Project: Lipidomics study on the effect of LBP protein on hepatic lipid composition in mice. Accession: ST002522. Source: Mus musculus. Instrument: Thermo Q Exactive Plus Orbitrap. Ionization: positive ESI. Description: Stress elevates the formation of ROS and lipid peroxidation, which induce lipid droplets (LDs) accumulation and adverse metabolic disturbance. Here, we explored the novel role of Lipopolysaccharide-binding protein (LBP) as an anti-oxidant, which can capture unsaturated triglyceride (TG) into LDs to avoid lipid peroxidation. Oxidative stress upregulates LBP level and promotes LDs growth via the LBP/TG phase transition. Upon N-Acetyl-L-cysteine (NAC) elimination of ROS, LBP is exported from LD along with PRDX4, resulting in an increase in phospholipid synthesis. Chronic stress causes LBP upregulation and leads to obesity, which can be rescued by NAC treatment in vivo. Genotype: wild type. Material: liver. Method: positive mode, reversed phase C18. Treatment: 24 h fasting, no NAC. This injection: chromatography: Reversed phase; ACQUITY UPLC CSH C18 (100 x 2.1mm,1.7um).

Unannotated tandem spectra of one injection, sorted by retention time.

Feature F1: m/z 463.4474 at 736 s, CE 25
mz = [115.8568, 115.8673, 407.3848, 463.4471]
intensity = [1, 1, 1, 100]

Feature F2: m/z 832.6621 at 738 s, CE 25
mz = [184.0730, 208.1552, 208.1799, 649.5171, 832.6617]
intensity = [5, 1, 1, 1, 100]

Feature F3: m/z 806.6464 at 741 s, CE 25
mz = [86.0967, 124.9998, 184.0729, 806.6465]
intensity = [1, 1, 34, 100]

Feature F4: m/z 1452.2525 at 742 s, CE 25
mz = [89.6248, 806.6463, 832.6634]
intensity = [4, 100, 3]

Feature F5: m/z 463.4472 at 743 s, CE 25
mz = [115.8568, 115.8671, 301.2098, 407.3857, 463.4471]
intensity = [1, 1, 1, 1, 100]

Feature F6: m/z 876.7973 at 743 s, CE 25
mz = [86.0969, 95.0858, 124.9996, 184.0730, 575.5020, 577.5173, 579.5317, 603.5330]
intensity = [4, 3, 2, 100, 8, 15, 9, 14]

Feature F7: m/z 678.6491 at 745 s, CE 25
mz = [86.0956, 301.2392, 601.2106, 602.5901]
intensity = [35, 100, 33, 36]

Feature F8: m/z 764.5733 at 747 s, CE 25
mz = [81.0703, 91.0545, 95.0859, 102.1280, 109.1015, 184.0731, 623.5025, 640.6013]
intensity = [3, 2, 3, 100, 2, 3, 51, 3]

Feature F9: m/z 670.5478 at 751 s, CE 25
mz = [97.9690, 147.0811, 220.9653, 301.2355, 330.2471, 385.3861, 634.6140, 652.6169]
intensity = [31, 29, 35, 80, 41, 69, 72, 100]

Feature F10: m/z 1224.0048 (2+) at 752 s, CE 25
mz = [84.9522, 85.0638, 86.0969, 91.5158, 91.6271, 146.9815, 198.0886, 301.2061, 640.6000, 641.6036, 642.6066, 764.5923, 765.5951, 766.5976, 823.6652, 824.6689, 825.6718, 826.6713, 1625.3668, 1626.3553]
intensity = [3, 2, 19, 4, 3, 7, 4, 2, 56, 44, 10, 82, 71, 20, 100, 94, 28, 3, 6, 4]

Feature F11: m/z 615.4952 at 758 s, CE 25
mz = [81.0703, 89.0598, 95.0854, 133.0855, 153.8678, 153.8786, 228.1771, 287.2360, 301.2382, 303.2284, 313.2709, 333.3543, 337.2713, 359.2556, 615.4935]
intensity = [1, 2, 1, 2, 1, 1, 2, 1, 1, 2, 1, 1, 2, 2, 100]

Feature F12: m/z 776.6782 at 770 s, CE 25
mz = [85.1015, 86.0969, 88.1125, 102.1280, 124.9990, 184.0730, 301.2111, 301.2444, 423.3270, 601.5160]
intensity = [2, 3, 4, 73, 2, 100, 3, 2, 2, 4]

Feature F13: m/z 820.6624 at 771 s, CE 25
mz = [184.0727, 205.1553, 205.1797, 820.6605]
intensity = [1, 1, 1, 100]

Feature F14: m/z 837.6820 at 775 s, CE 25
mz = [81.0702, 86.0969, 95.0860, 146.9816, 184.0731, 185.0770, 614.6212, 651.5307, 652.5376, 654.6154, 696.6352, 778.6074, 837.6735]
intensity = [2, 16, 3, 12, 24, 5, 3, 2, 27, 100, 4, 84, 56]

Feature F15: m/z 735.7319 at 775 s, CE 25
mz = [85.1017, 102.1280, 184.0731, 185.0769, 262.2520, 594.5898]
intensity = [3, 100, 35, 5, 3, 10]

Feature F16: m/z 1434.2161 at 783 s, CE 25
mz = [86.0969, 93.0736, 146.9817, 184.0738, 301.2121, 615.6300, 654.6157, 655.6185, 778.6077, 779.6110, 779.7817, 837.6804, 838.4963, 838.6837]
intensity = [20, 3, 13, 3, 4, 3, 70, 77, 92, 96, 2, 86, 2, 100]

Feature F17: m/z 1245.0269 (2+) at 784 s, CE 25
mz = [86.0968, 86.5088, 86.6203, 93.0723, 93.1837, 146.9815, 198.0890, 654.6152, 655.6185, 656.6225, 778.6072, 779.6105, 780.6137, 781.6113, 837.6802, 838.6837, 839.6874, 840.6968, 1653.3717, 1654.3815]
intensity = [19, 3, 2, 3, 3, 8, 4, 63, 48, 12, 91, 82, 21, 2, 100, 97, 30, 3, 5, 5]

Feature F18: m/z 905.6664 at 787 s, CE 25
mz = [86.0969, 95.0859, 146.9816, 184.0729, 575.5011, 576.5068, 604.5357, 606.5505, 614.4865, 654.6153, 778.6076, 837.6804]
intensity = [12, 2, 7, 3, 2, 4, 2, 2, 2, 88, 100, 84]

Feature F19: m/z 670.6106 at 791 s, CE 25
mz = [670.3403, 670.6093, 670.8238, 670.8784]
intensity = [1, 100, 1, 1]

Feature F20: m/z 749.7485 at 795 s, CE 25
mz = [102.1280, 264.2680]
intensity = [100, 5]

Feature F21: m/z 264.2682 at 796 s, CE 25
mz = [82.0656, 264.2680]
intensity = [2, 100]

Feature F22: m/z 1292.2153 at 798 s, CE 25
mz = [644.5938, 670.6092]
intensity = [56, 100]

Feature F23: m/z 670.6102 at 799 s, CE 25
mz = [167.6444, 670.6095]
intensity = [1, 100]

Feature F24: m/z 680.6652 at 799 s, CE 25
mz = [110.8940, 242.8109, 264.2674, 282.2785, 301.2108, 301.2445, 411.6919, 439.2059, 495.2649, 551.3278, 604.6009, 607.3906, 662.6402, 663.4549]
intensity = [4, 4, 31, 6, 8, 7, 4, 8, 81, 100, 6, 69, 15, 41]

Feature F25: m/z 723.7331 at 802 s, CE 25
mz = [102.1279, 264.2679]
intensity = [100, 6]

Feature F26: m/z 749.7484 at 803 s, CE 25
mz = [102.1279, 264.2676, 630.6160]
intensity = [100, 6, 3]

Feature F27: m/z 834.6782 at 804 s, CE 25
mz = [184.0731, 489.3940, 834.6772]
intensity = [5, 1, 100]

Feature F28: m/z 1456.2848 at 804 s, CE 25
mz = [834.6778, 835.6805]
intensity = [83, 100]

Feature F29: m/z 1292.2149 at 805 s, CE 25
mz = [644.5941, 670.6093]
intensity = [58, 100]

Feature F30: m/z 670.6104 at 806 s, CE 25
mz = [670.3411, 670.6094, 670.8235, 670.8784]
intensity = [1, 100, 1, 1]

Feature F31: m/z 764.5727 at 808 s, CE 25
mz = [95.0859, 102.1279, 623.5028, 764.5663]
intensity = [2, 100, 34, 7]

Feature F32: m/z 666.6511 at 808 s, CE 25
mz = [102.1277, 252.2676, 264.2679, 264.3005, 282.2786, 301.2397, 337.2723, 339.2896, 341.3041, 367.3197, 369.3349, 574.5894, 586.5912, 604.6017, 631.5651, 648.6290]
intensity = [4, 7, 100, 2, 14, 3, 5, 5, 3, 4, 7, 3, 8, 37, 10, 5]

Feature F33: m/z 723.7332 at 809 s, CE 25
mz = [102.1280, 264.2681, 604.6049]
intensity = [100, 7, 3]

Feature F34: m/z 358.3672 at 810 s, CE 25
mz = [89.5892, 89.5947, 294.2390, 340.3566, 358.3671]
intensity = [1, 1, 1, 2, 100]

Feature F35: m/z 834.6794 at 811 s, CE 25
mz = [81.0701, 86.0968, 124.9995, 184.0730, 207.9980, 301.2220, 489.3945, 601.5173, 834.6781]
intensity = [1, 2, 1, 37, 2, 1, 1, 1, 100]

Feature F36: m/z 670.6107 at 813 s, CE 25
mz = [606.6155, 670.6096]
intensity = [1, 100]

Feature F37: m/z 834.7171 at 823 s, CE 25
mz = [81.0702, 86.0969, 124.9999, 184.0731, 207.9977, 603.5315, 649.5163]
intensity = [2, 5, 2, 100, 5, 3, 2]

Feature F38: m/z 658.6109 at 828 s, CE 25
mz = [313.2726, 658.6099]
intensity = [2, 100]

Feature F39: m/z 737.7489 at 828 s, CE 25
mz = [102.1280, 264.2682]
intensity = [100, 5]

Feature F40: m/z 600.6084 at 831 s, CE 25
mz = [250.2524, 264.2679, 600.6064]
intensity = [8, 100, 8]
